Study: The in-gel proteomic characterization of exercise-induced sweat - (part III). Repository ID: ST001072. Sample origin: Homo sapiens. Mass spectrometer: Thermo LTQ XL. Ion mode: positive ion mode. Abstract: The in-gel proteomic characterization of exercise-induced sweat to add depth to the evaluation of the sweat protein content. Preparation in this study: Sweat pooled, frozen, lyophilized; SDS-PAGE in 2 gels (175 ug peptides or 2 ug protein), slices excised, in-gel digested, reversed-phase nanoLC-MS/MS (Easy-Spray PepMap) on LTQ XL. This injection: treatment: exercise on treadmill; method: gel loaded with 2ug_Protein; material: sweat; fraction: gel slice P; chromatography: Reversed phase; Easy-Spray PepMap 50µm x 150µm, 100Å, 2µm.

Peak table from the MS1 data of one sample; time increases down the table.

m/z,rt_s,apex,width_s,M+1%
683.040,2677,8.0e4,50,-
952.405,2677,8.0e4,99,201
720.115,2677,8.0e4,91,-
746.496,2677,7.8e4,83,48
1004.543,2677,7.4e4,107,-
1004.418,2677,7.3e4,91,-
1025.555,2677,7.2e4,58,-
1025.681,2677,7.0e4,67,-
991.658,2677,6.7e4,108,-
779.971,2677,6.4e4,150,-
749.861,2677,6.2e4,75,-
881.584,2677,6.2e4,75,-
817.441,2677,5.9e4,84,-
1025.430,2677,5.8e4,116,-
681.288,2677,5.7e4,67,-
819.646,2677,5.7e4,75,-
840.874,2677,5.6e4,75,-
881.696,2677,5.6e4,83,-
993.536,2677,5.4e4,66,-
720.025,2677,5.4e4,58,-
1171.777,2677,5.1e4,75,-
1135.467,2677,5.0e4,50,-
859.267,2677,4.9e4,67,-
747.317,2677,4.8e4,142,-
840.731,2677,4.8e4,83,-
930.815,2677,4.7e4,92,-
993.408,2677,4.6e4,42,-
744.313,2677,4.6e4,58,-
1224.091,2677,4.3e4,99,-
1319.040,2677,4.2e4,75,334
1133.608,2677,4.0e4,75,-
1172.065,2677,4.0e4,75,-
913.274,2677,3.7e4,99,-
912.160,2677,3.6e4,58,-
1027.434,2677,3.6e4,133,-
743.404,2677,3.2e4,66,-
794.829,2677,3.1e4,91,-
880.697,2677,3.0e4,125,-
822.147,2677,2.9e4,107,-
1075.458,2677,2.4e4,158,-
